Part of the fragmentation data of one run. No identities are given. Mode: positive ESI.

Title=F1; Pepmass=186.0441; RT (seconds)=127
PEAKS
84.8701(10%)
84.9584(100%)
95.9744(10%)
102.9674(27%)
115.9629(13%)
123.0796(7%)
125.9875(22%)
126.0589(7%)
126.9047(7%)
126.9701(9%)
132.9658(7%)
143.9942(22%)
144.0646(11%)
155.0387(9%)
155.0767(9%)
159.9636(12%)
163.0275(7%)
177.9479(9%)
//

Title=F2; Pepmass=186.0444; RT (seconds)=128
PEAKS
84.0437(14%)
84.9581(100%)
102.9708(49%)
109.0610(16%)
113.9646(15%)
115.9600(24%)
116.9697(27%)
119.9720(18%)
125.9861(24%)
128.9543(19%)
139.0346(16%)
141.0961(18%)
144.9623(16%)
147.0483(19%)
152.0329(13%)
162.0075(17%)
168.0630(16%)
186.0441(15%)
//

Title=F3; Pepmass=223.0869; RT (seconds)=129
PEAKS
84.9572(37%)
105.0327(100%)
113.9635(9%)
121.0625(10%)
127.0558(18%)
136.9404(11%)
136.9744(12%)
143.0833(10%)
145.0170(11%)
155.9653(9%)
159.9693(15%)
160.9956(11%)
177.0063(9%)
179.0011(12%)
181.0367(21%)
186.0555(11%)
190.9963(9%)
205.0869(9%)
//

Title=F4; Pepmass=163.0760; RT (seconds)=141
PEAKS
84.9590(77%)
95.0820(5%)
102.9670(6%)
103.0363(4%)
105.0331(92%)
106.0380(19%)
111.0214(12%)
115.9977(4%)
116.9563(11%)
117.0362(8%)
118.9447(4%)
121.9495(4%)
122.0162(4%)
139.9791(7%)
145.0169(17%)
149.0648(7%)
163.0782(100%)
//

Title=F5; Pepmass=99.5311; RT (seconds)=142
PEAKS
88.0224(62%)
90.9457(38%)
94.0271(100%)
97.0049(38%)
//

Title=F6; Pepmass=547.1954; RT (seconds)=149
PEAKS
112.9880(3%)
135.0091(3%)
178.9987(4%)
233.0746(17%)
289.7269(3%)
297.0295(4%)
321.9190(4%)
337.1071(100%)
338.1046(17%)
339.1118(9%)
376.0758(3%)
383.0140(4%)
412.9834(4%)
414.9786(3%)
444.1210(4%)
448.1282(3%)
498.4897(4%)
527.0291(4%)
//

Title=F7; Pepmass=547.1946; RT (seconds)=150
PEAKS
105.0360(2%)
149.0613(4%)
175.9871(3%)
204.0853(3%)
222.9134(2%)
232.9615(2%)
233.0790(13%)
234.0812(3%)
246.9876(2%)
256.9692(2%)
336.8186(2%)
337.1053(100%)
338.1088(18%)
395.0456(2%)
404.0361(3%)
411.0077(2%)
526.5077(2%)
540.8016(2%)
//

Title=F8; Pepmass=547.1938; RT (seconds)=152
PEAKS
115.9587(7%)
185.0408(5%)
225.9612(5%)
233.0795(28%)
240.9711(6%)
288.9897(4%)
290.0264(3%)
337.1067(100%)
338.1080(22%)
339.1349(3%)
378.0006(3%)
447.1405(3%)
454.4249(5%)
457.2461(4%)
463.5018(4%)
489.1490(4%)
499.4676(3%)
544.3081(3%)
//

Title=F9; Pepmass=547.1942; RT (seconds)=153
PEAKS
115.9577(3%)
133.9755(3%)
140.1852(3%)
149.0605(4%)
157.0842(3%)
233.0790(18%)
256.9636(3%)
337.1052(100%)
338.1118(17%)
339.1157(5%)
366.2327(2%)
382.9674(2%)
433.9349(3%)
472.0682(2%)
507.4807(3%)
507.9986(3%)
517.0023(3%)
526.5115(2%)
//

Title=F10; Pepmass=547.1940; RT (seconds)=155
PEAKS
131.0031(4%)
194.8522(4%)
218.0396(5%)
233.0811(24%)
234.0845(4%)
280.9376(3%)
308.9564(3%)
322.0999(3%)
337.0341(4%)
337.1058(100%)
338.1133(17%)
384.0046(5%)
416.9911(3%)
440.0335(4%)
451.4770(3%)
498.4734(4%)
507.9993(5%)
526.5100(4%)
//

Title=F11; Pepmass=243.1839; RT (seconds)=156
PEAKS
84.0796(9%)
102.0904(69%)
103.0688(5%)
103.0932(9%)
105.0314(9%)
123.1169(32%)
124.1198(12%)
128.1092(5%)
141.9600(5%)
157.0126(6%)
159.9709(8%)
160.9949(8%)
179.0025(7%)
185.0414(5%)
199.0025(5%)
217.7666(6%)
219.0234(5%)
243.1842(100%)
//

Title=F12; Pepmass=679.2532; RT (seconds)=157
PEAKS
132.9875(8%)
150.0608(6%)
204.0906(9%)
285.0623(10%)
308.1580(6%)
328.6967(7%)
337.1079(90%)
338.1091(14%)
357.8773(6%)
365.1379(100%)
366.1475(24%)
402.9586(6%)
405.0132(7%)
459.0904(7%)
520.8515(6%)
528.9918(8%)
543.0742(6%)
562.9796(6%)
//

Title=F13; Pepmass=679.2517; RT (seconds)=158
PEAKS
149.0588(4%)
172.8905(5%)
184.9412(4%)
300.8222(5%)
337.1079(30%)
338.1045(8%)
339.0242(6%)
365.1362(100%)
366.1418(31%)
386.9225(4%)
439.2256(5%)
471.0781(5%)
486.5287(5%)
598.4347(5%)
601.0052(9%)
612.9343(6%)
618.1007(5%)
637.5322(5%)
//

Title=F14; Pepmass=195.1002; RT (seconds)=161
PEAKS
74.9752(6%)
93.0683(6%)
98.9754(9%)
105.0411(8%)
115.9521(10%)
126.0554(7%)
129.1337(9%)
129.9851(8%)
131.0000(17%)
134.0576(7%)
135.0475(9%)
138.0672(7%)
155.0849(8%)
167.0023(11%)
177.0067(8%)
177.1030(6%)
181.0403(10%)
195.0994(100%)
//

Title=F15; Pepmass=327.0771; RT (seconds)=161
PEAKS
97.1004(4%)
98.9760(4%)
105.0428(4%)
106.0357(4%)
133.0531(4%)
134.0462(29%)
135.0519(11%)
163.0771(4%)
175.0727(14%)
195.1041(5%)
197.0097(4%)
200.0691(4%)
247.1210(100%)
248.1223(14%)
249.1319(4%)
285.0728(5%)
289.1631(8%)
325.1995(10%)
//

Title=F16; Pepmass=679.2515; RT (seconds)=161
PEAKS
143.0017(8%)
147.0430(11%)
149.0598(9%)
195.8810(8%)
226.9119(8%)
247.9551(10%)
263.0190(10%)
337.1033(70%)
338.1109(29%)
340.6543(11%)
365.1359(100%)
366.1416(26%)
379.9777(8%)
383.0338(10%)
406.0242(8%)
416.9896(9%)
546.0951(10%)
574.9913(8%)
//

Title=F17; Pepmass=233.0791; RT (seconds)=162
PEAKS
84.9589(13%)
95.0478(6%)
102.9715(5%)
109.9239(6%)
143.1082(8%)
150.9400(7%)
160.9957(5%)
164.9858(5%)
171.0542(5%)
174.9913(5%)
175.0218(11%)
177.0912(5%)
190.9797(6%)
202.1029(10%)
215.0470(7%)
226.0183(5%)
226.0443(6%)
233.0814(100%)
//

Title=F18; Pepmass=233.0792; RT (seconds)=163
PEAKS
84.9585(4%)
86.0956(6%)
105.0341(12%)
106.0363(4%)
106.0781(5%)
113.9644(5%)
116.0636(4%)
139.0091(5%)
144.1071(4%)
155.0377(4%)
165.0021(4%)
168.0190(5%)
171.0184(4%)
193.0002(4%)
197.0119(11%)
198.9713(4%)
231.0881(4%)
233.0801(100%)
//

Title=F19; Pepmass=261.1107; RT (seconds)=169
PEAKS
77.0374(16%)
105.0351(15%)
113.0603(15%)
127.0789(16%)
127.8853(14%)
146.9945(13%)
150.9476(13%)
167.0710(15%)
167.1087(13%)
169.0090(13%)
174.0351(11%)
201.0314(16%)
206.1506(13%)
211.0767(14%)
219.9029(10%)
224.0550(15%)
239.0487(15%)
261.1111(100%)
//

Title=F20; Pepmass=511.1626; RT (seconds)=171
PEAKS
77.0385(3%)
155.9871(3%)
165.0266(3%)
179.0730(3%)
204.0500(3%)
233.0372(3%)
233.0801(100%)
234.0796(12%)
235.0862(4%)
261.1062(3%)
279.0947(4%)
283.0269(3%)
301.0728(57%)
302.0723(9%)
315.0190(3%)
323.0614(3%)
348.1125(4%)
371.0779(8%)
//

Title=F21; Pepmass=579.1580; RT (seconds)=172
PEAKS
149.0571(12%)
157.0134(11%)
160.9942(20%)
202.9836(11%)
208.0120(11%)
225.9989(14%)
238.0884(11%)
262.1093(16%)
265.1387(15%)
301.0718(100%)
302.0747(22%)
337.1101(21%)
338.1143(31%)
348.0813(16%)
348.9269(12%)
369.1440(11%)
371.0939(19%)
569.3040(12%)
//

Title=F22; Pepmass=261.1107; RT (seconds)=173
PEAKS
77.0034(7%)
83.0494(7%)
109.1002(8%)
115.0794(8%)
118.9115(7%)
118.9416(11%)
140.0035(8%)
155.0028(8%)
158.0167(8%)
176.9918(9%)
185.0445(10%)
200.1036(9%)
201.1101(6%)
201.9167(8%)
209.0584(11%)
215.0596(13%)
237.0030(11%)
261.1094(100%)
//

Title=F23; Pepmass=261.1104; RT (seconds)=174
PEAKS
77.0391(10%)
89.0175(8%)
90.0553(9%)
130.0058(9%)
139.0758(8%)
145.0142(9%)
169.0288(9%)
169.0715(10%)
175.0388(9%)
197.0122(13%)
215.0227(9%)
215.0794(11%)
219.9501(12%)
222.9577(12%)
228.0524(8%)
235.1053(11%)
249.0470(13%)
261.1109(100%)
//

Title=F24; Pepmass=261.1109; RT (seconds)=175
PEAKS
93.0704(6%)
118.0901(7%)
125.0956(11%)
139.0448(7%)
151.1131(7%)
159.9727(7%)
163.0360(8%)
169.0865(7%)
171.0348(7%)
179.2154(6%)
187.0847(7%)
200.0612(7%)
220.9378(6%)
224.0775(6%)
232.0631(6%)
239.0171(7%)
251.8840(6%)
261.1118(100%)
//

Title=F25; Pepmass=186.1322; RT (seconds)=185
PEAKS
75.0274(25%)
79.0250(19%)
81.0683(37%)
84.9590(52%)
96.9969(19%)
97.9700(24%)
107.0528(28%)
114.9662(24%)
127.0752(32%)
127.0939(42%)
128.9858(19%)
132.1248(22%)
145.1033(32%)
155.0752(23%)
163.1159(100%)
167.1058(31%)
182.1335(38%)
186.1321(20%)
//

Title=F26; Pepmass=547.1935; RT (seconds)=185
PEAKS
119.0467(1%)
133.0907(2%)
133.9565(2%)
139.0075(3%)
177.0262(2%)
197.0011(1%)
233.0803(12%)
292.8401(1%)
319.9277(1%)
337.0413(3%)
337.1050(100%)
338.1094(15%)
339.1036(3%)
387.1739(2%)
398.9818(2%)
476.5773(1%)
478.0031(2%)
526.9931(1%)
//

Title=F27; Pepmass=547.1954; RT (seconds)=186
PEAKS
105.0248(1%)
135.9755(1%)
172.9615(1%)
177.1169(2%)
181.0525(2%)
196.9445(1%)
217.9360(1%)
233.0766(16%)
234.0860(2%)
259.9330(1%)
276.8871(2%)
335.1404(1%)
336.9623(2%)
337.1060(100%)
338.1093(16%)
339.1150(3%)
365.1362(2%)
498.6838(2%)
//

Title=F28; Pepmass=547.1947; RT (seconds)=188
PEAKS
115.9587(5%)
133.9684(5%)
160.9880(4%)
201.0352(4%)
233.0040(4%)
233.0801(13%)
251.0246(5%)
325.2414(6%)
327.1072(5%)
329.9822(4%)
337.1064(100%)
338.1031(15%)
370.0965(5%)
419.1229(4%)
420.0406(5%)
498.3994(6%)
498.4900(4%)
499.9645(4%)
//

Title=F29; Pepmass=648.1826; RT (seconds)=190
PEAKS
156.0747(1%)
239.0066(1%)
295.0259(1%)
319.2034(1%)
323.2845(1%)
332.7943(1%)
333.0645(97%)
334.0674(19%)
335.0085(1%)
335.0644(29%)
336.0577(2%)
337.1053(100%)
338.1091(16%)
349.0291(2%)
351.0151(1%)
367.0481(1%)
385.0565(2%)
553.5498(1%)
//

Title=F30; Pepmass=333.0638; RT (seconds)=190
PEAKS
77.0380(5%)
105.0327(5%)
127.0723(2%)
149.0593(64%)
160.9945(3%)
166.9282(2%)
197.1300(2%)
221.0134(2%)
222.9623(2%)
242.0180(2%)
265.0779(2%)
272.8685(2%)
307.2003(2%)
308.2157(3%)
314.0581(3%)
326.1131(2%)
331.2541(2%)
333.0663(100%)
//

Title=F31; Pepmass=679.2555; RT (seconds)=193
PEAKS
124.0365(4%)
215.0187(4%)
226.9984(3%)
276.0367(4%)
285.0710(4%)
337.1066(51%)
338.1070(11%)
353.9217(4%)
360.1481(4%)
365.1364(100%)
366.1385(28%)
367.0556(4%)
432.4715(4%)
493.4585(4%)
529.0186(4%)
537.9217(4%)
558.0663(4%)
576.5094(4%)
//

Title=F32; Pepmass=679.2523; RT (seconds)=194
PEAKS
100.9894(9%)
104.0619(7%)
105.0342(10%)
149.0607(9%)
178.9777(7%)
184.9445(7%)
284.9858(7%)
310.9445(7%)
337.1066(79%)
338.1163(11%)
345.8966(10%)
364.8782(7%)
365.1369(100%)
366.1353(34%)
366.2219(8%)
417.0276(8%)
433.7999(7%)
558.5204(7%)
//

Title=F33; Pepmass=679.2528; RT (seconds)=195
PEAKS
149.0119(4%)
197.0044(4%)
217.0581(6%)
247.9961(5%)
337.1057(33%)
338.1139(9%)
364.2600(4%)
365.1374(100%)
366.1447(19%)
367.1367(5%)
390.8095(4%)
436.8917(4%)
484.1164(6%)
499.5893(6%)
545.6112(4%)
565.9501(4%)
613.0582(4%)
651.6951(6%)
//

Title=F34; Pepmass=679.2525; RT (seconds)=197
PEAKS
179.0030(5%)
222.9161(4%)
266.0828(6%)
270.9310(5%)
272.0548(5%)
296.2323(5%)
337.1083(26%)
338.1072(20%)
365.1375(100%)
366.1422(7%)
436.0855(5%)
460.9796(5%)
520.2028(5%)
529.0654(4%)
547.4963(5%)
558.9880(5%)
639.1036(5%)
665.2144(4%)
//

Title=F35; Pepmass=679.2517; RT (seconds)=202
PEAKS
126.9180(6%)
151.9482(6%)
160.9879(5%)
195.0962(6%)
254.0158(5%)
279.0242(5%)
337.1039(52%)
338.1130(14%)
365.1358(100%)
366.1452(15%)
369.2211(6%)
395.1342(5%)
435.9341(5%)
466.9304(5%)
520.5002(7%)
552.0250(6%)
617.1967(6%)
637.5512(8%)
//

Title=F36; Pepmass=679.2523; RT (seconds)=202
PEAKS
149.0629(7%)
160.9954(5%)
169.0157(5%)
204.9882(5%)
243.1391(6%)
255.1087(5%)
279.9832(8%)
285.0650(5%)
337.1083(91%)
338.1021(11%)
363.1973(6%)
365.0847(6%)
365.1372(100%)
366.1401(31%)
407.0590(7%)
521.3953(5%)
569.0287(5%)
616.4738(6%)
//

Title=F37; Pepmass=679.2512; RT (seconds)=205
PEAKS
160.9864(6%)
221.1064(6%)
241.0212(7%)
283.0817(5%)
302.7707(6%)
313.9580(5%)
337.0703(6%)
337.1086(36%)
338.1129(8%)
365.1393(100%)
366.0379(5%)
366.1424(22%)
376.9716(7%)
391.1706(7%)
401.0298(5%)
407.0542(7%)
505.9583(6%)
581.0604(7%)
//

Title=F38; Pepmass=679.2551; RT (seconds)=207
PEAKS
105.0343(8%)
160.9805(9%)
173.0874(10%)
179.0011(15%)
191.8850(9%)
193.0168(9%)
235.9178(8%)
237.0829(7%)
240.8548(11%)
243.1106(11%)
337.1053(69%)
338.1119(8%)
365.1352(100%)
366.1410(23%)
515.0033(10%)
546.5394(10%)
597.8113(10%)
637.5426(8%)
//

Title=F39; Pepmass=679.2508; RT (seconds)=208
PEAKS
130.0606(5%)
175.0112(5%)
182.9924(5%)
218.9791(6%)
250.9093(7%)
317.0637(7%)
321.9318(5%)
337.1086(42%)
338.1061(6%)
365.0049(5%)
365.1366(100%)
366.1337(24%)
428.9916(5%)
435.9836(5%)
493.5631(6%)
505.5734(5%)
543.1207(5%)
547.1885(5%)
//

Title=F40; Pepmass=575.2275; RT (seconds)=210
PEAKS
167.0248(5%)
197.0697(5%)
206.0623(5%)
215.0321(6%)
233.0796(5%)
261.1094(34%)
301.0889(7%)
317.9297(7%)
337.1057(100%)
338.1097(20%)
356.7542(5%)
365.1372(28%)
366.0157(8%)
387.0737(5%)
397.2611(5%)
480.1011(7%)
507.5116(6%)
551.0054(5%)
//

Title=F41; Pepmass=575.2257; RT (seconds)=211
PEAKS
86.0695(5%)
197.0948(5%)
220.9562(9%)
244.9215(5%)
261.1104(32%)
281.0020(6%)
300.8814(6%)
337.1061(100%)
338.0968(9%)
365.1376(36%)
366.1411(7%)
369.0830(5%)
379.0304(5%)
399.1068(5%)
407.0441(9%)
430.9785(5%)
480.9535(7%)
536.4509(6%)
//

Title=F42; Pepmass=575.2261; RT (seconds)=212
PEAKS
175.0273(3%)
184.9905(3%)
231.9349(4%)
233.0795(4%)
258.9222(4%)
261.1105(72%)
262.1118(8%)
337.1072(100%)
338.0991(6%)
355.0055(4%)
365.1352(14%)
366.1446(7%)
386.4241(4%)
407.0396(6%)
434.9931(4%)
442.4710(4%)
452.5070(5%)
527.0013(5%)
//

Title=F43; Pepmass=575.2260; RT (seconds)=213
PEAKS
89.0575(4%)
130.8920(5%)
133.9688(4%)
197.0046(5%)
215.0219(5%)
233.0782(7%)
261.1097(42%)
285.9988(4%)
337.1071(100%)
338.1067(9%)
339.9821(4%)
365.1394(25%)
366.1415(6%)
377.0367(4%)
407.0522(6%)
424.0297(5%)
426.9973(5%)
440.8931(4%)
//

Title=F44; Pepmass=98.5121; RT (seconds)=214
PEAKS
76.0167(20%)
77.9221(23%)
82.0141(18%)
87.0036(77%)
90.9468(16%)
96.0092(100%)
//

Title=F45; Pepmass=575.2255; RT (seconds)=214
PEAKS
99.9850(6%)
119.0012(6%)
160.9928(13%)
233.0735(8%)
261.1121(46%)
262.1122(8%)
290.0999(7%)
296.9919(6%)
337.1040(100%)
338.1072(29%)
356.9690(7%)
357.2807(7%)
365.1404(36%)
366.1460(17%)
367.3095(7%)
481.0587(6%)
513.5024(9%)
548.0793(6%)
//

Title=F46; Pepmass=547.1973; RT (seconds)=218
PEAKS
115.9660(3%)
167.0299(3%)
182.9978(4%)
233.0797(17%)
274.0157(3%)
316.9884(3%)
337.1060(100%)
338.1141(16%)
341.9406(3%)
366.1390(4%)
383.4507(3%)
386.2298(3%)
386.9155(3%)
490.9248(3%)
507.4996(3%)
513.0189(4%)
515.1820(3%)
526.5077(3%)
//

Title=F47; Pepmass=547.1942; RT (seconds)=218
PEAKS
136.0001(3%)
181.0904(3%)
201.0706(2%)
219.9701(3%)
233.0786(14%)
235.0850(6%)
295.0565(3%)
299.6856(3%)
308.8830(3%)
337.1062(100%)
338.1069(15%)
340.7269(3%)
375.9901(3%)
385.0420(3%)
398.9915(2%)
443.9728(3%)
457.1726(3%)
473.9937(3%)
//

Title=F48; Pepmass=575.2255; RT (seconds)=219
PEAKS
80.9477(14%)
141.0019(16%)
154.0770(12%)
157.0268(16%)
160.9940(17%)
233.0823(17%)
249.0507(17%)
261.1115(33%)
337.1051(100%)
338.1098(14%)
339.1062(21%)
341.0621(12%)
346.8801(20%)
365.0665(12%)
365.1421(47%)
366.1353(18%)
404.9883(13%)
450.0242(16%)
//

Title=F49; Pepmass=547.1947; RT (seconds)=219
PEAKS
133.9702(5%)
165.0167(5%)
174.9763(3%)
183.1030(3%)
212.8670(3%)
233.0821(18%)
234.0873(3%)
248.9437(3%)
274.9423(3%)
295.0927(3%)
332.0652(3%)
337.1059(100%)
338.1129(31%)
407.0496(4%)
411.0565(3%)
427.1006(3%)
485.0452(3%)
498.4875(5%)
//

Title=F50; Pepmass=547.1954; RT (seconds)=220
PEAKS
139.0106(3%)
179.0070(5%)
188.9433(3%)
208.8902(3%)
208.9185(3%)
228.9146(3%)
233.0780(14%)
244.9865(3%)
337.1047(100%)
338.1066(12%)
339.1136(3%)
340.2250(3%)
365.1385(3%)
383.0620(3%)
400.9605(3%)
402.0050(3%)
442.4937(4%)
490.4971(3%)
//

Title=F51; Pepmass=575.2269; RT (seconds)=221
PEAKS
95.0846(10%)
99.9859(19%)
240.9290(9%)
261.1133(25%)
290.0391(17%)
297.0025(10%)
300.9654(11%)
321.0178(11%)
337.1075(100%)
338.1079(28%)
353.0578(13%)
365.1440(36%)
366.1332(24%)
374.0478(12%)
412.9970(10%)
419.0501(10%)
425.9594(9%)
546.9128(11%)
//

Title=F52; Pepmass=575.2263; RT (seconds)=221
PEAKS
98.9772(8%)
124.0295(12%)
132.9248(8%)
149.0588(11%)
163.0725(8%)
224.8187(8%)
226.0457(8%)
261.1104(22%)
262.9808(9%)
272.9739(8%)
302.9682(9%)
337.0040(8%)
337.1093(100%)
339.1143(8%)
365.1378(36%)
366.1418(12%)
396.0283(8%)
464.9900(10%)
//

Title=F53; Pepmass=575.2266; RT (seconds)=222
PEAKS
145.0203(12%)
151.0947(11%)
168.8600(10%)
207.0433(9%)
216.1272(10%)
244.0075(11%)
261.1095(26%)
282.9399(12%)
297.1068(9%)
309.0596(9%)
337.1056(100%)
338.1098(33%)
342.0575(9%)
347.1878(12%)
365.1376(39%)
365.2455(10%)
366.1355(16%)
431.9353(10%)
//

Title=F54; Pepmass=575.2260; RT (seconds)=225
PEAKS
124.1202(19%)
160.9925(27%)
236.9449(17%)
248.8138(19%)
261.1122(39%)
262.1187(17%)
268.0986(16%)
269.0072(17%)
281.9243(16%)
317.0345(26%)
337.1058(100%)
337.8531(16%)
338.0958(18%)
365.0243(16%)
365.1328(55%)
366.1420(43%)
420.8525(21%)
538.0466(16%)
//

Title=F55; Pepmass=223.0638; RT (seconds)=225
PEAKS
105.0329(45%)
136.9928(16%)
150.9351(11%)
162.9704(15%)
163.1542(11%)
164.9857(22%)
178.9703(13%)
184.0405(14%)
191.0002(29%)
204.1578(11%)
207.0352(100%)
208.0330(26%)
209.0134(44%)
210.0104(16%)
211.0078(24%)
212.0121(13%)
220.0280(11%)
223.0661(50%)
//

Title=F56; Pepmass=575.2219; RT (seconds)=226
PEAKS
116.9999(8%)
145.0191(10%)
151.0107(9%)
167.0353(10%)
170.0241(8%)
233.0802(9%)
243.0590(9%)
259.1319(8%)
261.1126(47%)
337.1034(100%)
338.1137(24%)
365.1382(42%)
366.1455(24%)
371.0090(10%)
389.1469(10%)
403.0066(10%)
429.0839(10%)
509.9906(10%)
//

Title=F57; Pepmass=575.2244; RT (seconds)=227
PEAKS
101.0319(14%)
105.0215(14%)
170.0271(12%)
199.0601(11%)
212.0317(11%)
227.0878(16%)
261.1123(73%)
262.1172(14%)
316.9739(14%)
337.1082(100%)
338.1143(18%)
363.1146(11%)
365.1018(11%)
365.1380(52%)
365.3065(13%)
407.0727(12%)
441.1798(14%)
480.0952(11%)
//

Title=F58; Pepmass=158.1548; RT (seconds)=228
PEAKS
84.9598(4%)
95.9796(6%)
99.0438(6%)
103.0925(4%)
110.9736(8%)
111.1182(6%)
115.9594(6%)
135.0293(10%)
135.9748(6%)
136.0489(8%)
136.9608(6%)
139.0754(12%)
146.9961(5%)
158.1569(100%)
//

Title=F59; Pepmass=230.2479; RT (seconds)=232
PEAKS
78.0434(8%)
84.0885(8%)
84.9598(8%)
105.0313(11%)
116.9853(9%)
117.9591(10%)
119.0835(8%)
128.9864(9%)
143.0309(9%)
148.9740(8%)
151.9801(8%)
155.1108(12%)
182.0981(11%)
183.0809(15%)
190.0169(9%)
201.0395(8%)
215.0284(10%)
230.2514(100%)
//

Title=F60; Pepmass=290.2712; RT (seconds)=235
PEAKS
84.9556(44%)
100.9897(52%)
192.9652(37%)
197.0442(37%)
207.0143(30%)
216.9969(49%)
219.0135(30%)
221.9663(34%)
222.9670(33%)
224.0447(26%)
228.2352(43%)
229.0024(35%)
230.0173(34%)
238.1106(40%)
239.1830(51%)
242.2463(100%)
249.0212(26%)
262.9877(29%)
//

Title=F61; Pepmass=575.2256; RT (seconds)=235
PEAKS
112.9925(10%)
123.0778(8%)
150.8578(10%)
176.9438(10%)
179.0012(9%)
213.9616(10%)
233.0819(12%)
238.1098(9%)
261.1125(43%)
311.8802(9%)
335.1076(9%)
337.1048(100%)
338.1100(19%)
365.1417(31%)
366.1502(15%)
385.0211(12%)
538.1562(9%)
553.3219(20%)
//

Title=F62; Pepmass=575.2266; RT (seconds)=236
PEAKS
117.0417(8%)
149.0651(7%)
180.0011(7%)
210.1104(8%)
226.9571(7%)
261.1097(39%)
289.0800(7%)
296.9522(7%)
337.1065(100%)
338.1044(13%)
362.0430(7%)
365.1373(52%)
366.1381(22%)
374.0287(14%)
418.5109(7%)
439.0200(7%)
488.3901(8%)
500.9901(8%)
//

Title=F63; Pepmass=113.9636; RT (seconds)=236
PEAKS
88.9995(18%)
90.0007(9%)
90.9522(13%)
91.0244(17%)
93.0198(16%)
113.9643(100%)
//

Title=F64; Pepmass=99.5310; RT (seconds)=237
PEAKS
86.9607(100%)
87.5067(60%)
96.0062(27%)
96.5323(87%)
//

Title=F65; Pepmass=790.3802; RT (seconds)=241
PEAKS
105.0698(51%)
106.0730(4%)
111.0450(2%)
121.0649(24%)
122.0657(3%)
129.0544(7%)
137.0624(3%)
147.0655(6%)
267.1234(14%)
281.1009(3%)
346.1300(3%)
387.1820(73%)
388.1841(15%)
404.2103(3%)
406.1541(4%)
406.6560(2%)
409.1638(100%)
410.1659(9%)
//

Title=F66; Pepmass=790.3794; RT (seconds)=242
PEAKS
85.0263(2%)
87.0442(3%)
105.0698(50%)
106.0737(5%)
111.0438(2%)
121.0635(26%)
122.0720(2%)
127.0389(2%)
147.0687(3%)
173.0416(2%)
267.1238(12%)
387.1826(41%)
388.1805(15%)
389.1907(5%)
404.2187(3%)
406.1658(3%)
409.1627(100%)
410.1653(16%)
//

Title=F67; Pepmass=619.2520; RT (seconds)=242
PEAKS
98.9755(2%)
212.9107(3%)
225.9295(5%)
227.9243(4%)
245.9371(2%)
247.9337(6%)
267.9418(3%)
292.9213(2%)
301.1641(2%)
331.9589(4%)
337.1113(2%)
362.1796(2%)
372.9255(2%)
393.9771(3%)
409.1617(100%)
410.1684(26%)
411.1694(4%)
507.4918(2%)
//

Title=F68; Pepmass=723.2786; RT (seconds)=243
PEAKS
105.0728(1%)
139.0332(1%)
176.8731(1%)
316.9097(2%)
337.1073(15%)
338.1118(5%)
346.8474(1%)
381.9531(1%)
398.2184(1%)
409.0974(3%)
409.1636(100%)
410.1683(19%)
411.1707(5%)
412.1634(1%)
415.0595(1%)
425.5035(2%)
432.8777(1%)
591.0240(1%)
//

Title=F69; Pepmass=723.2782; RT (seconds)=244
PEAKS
83.0875(4%)
115.0212(5%)
151.9745(5%)
184.9507(5%)
199.0258(5%)
238.8803(4%)
243.9995(4%)
337.1034(47%)
338.1118(8%)
409.0425(5%)
409.1623(100%)
410.1677(25%)
411.1613(9%)
417.0115(5%)
429.9271(4%)
450.7539(4%)
497.3191(4%)
537.8931(6%)
//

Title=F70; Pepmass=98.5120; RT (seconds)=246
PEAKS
87.0037(100%)
96.0072(42%)
97.0092(19%)
//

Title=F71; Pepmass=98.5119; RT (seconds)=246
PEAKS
79.0207(28%)
83.0829(26%)
87.0030(72%)
88.0028(22%)
88.9530(23%)
90.9501(24%)
95.9791(25%)
96.0083(100%)
//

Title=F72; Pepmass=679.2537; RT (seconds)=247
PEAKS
156.9305(8%)
197.0059(13%)
205.0865(8%)
223.0601(10%)
266.9987(7%)
292.9123(9%)
308.7601(8%)
321.9280(13%)
337.1044(64%)
338.1082(23%)
353.0233(10%)
365.1412(100%)
366.1514(8%)
417.0501(9%)
434.7875(7%)
496.0833(7%)
506.4549(7%)
530.8192(8%)
//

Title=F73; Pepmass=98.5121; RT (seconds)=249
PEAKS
79.0184(16%)
87.0045(100%)
94.0268(27%)
96.0057(29%)
//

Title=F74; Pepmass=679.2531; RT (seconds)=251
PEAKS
123.0731(6%)
125.0576(6%)
165.0476(5%)
249.1006(7%)
279.1175(6%)
295.1548(5%)
337.1053(78%)
338.1056(9%)
365.1386(100%)
366.1397(30%)
409.1232(5%)
464.0676(5%)
475.0208(6%)
486.0840(7%)
536.9960(5%)
552.0865(5%)
582.1594(5%)
624.9958(7%)
//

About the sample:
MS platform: maXis
Study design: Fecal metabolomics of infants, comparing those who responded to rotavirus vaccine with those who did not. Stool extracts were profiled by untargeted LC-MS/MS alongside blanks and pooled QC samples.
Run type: blank
Data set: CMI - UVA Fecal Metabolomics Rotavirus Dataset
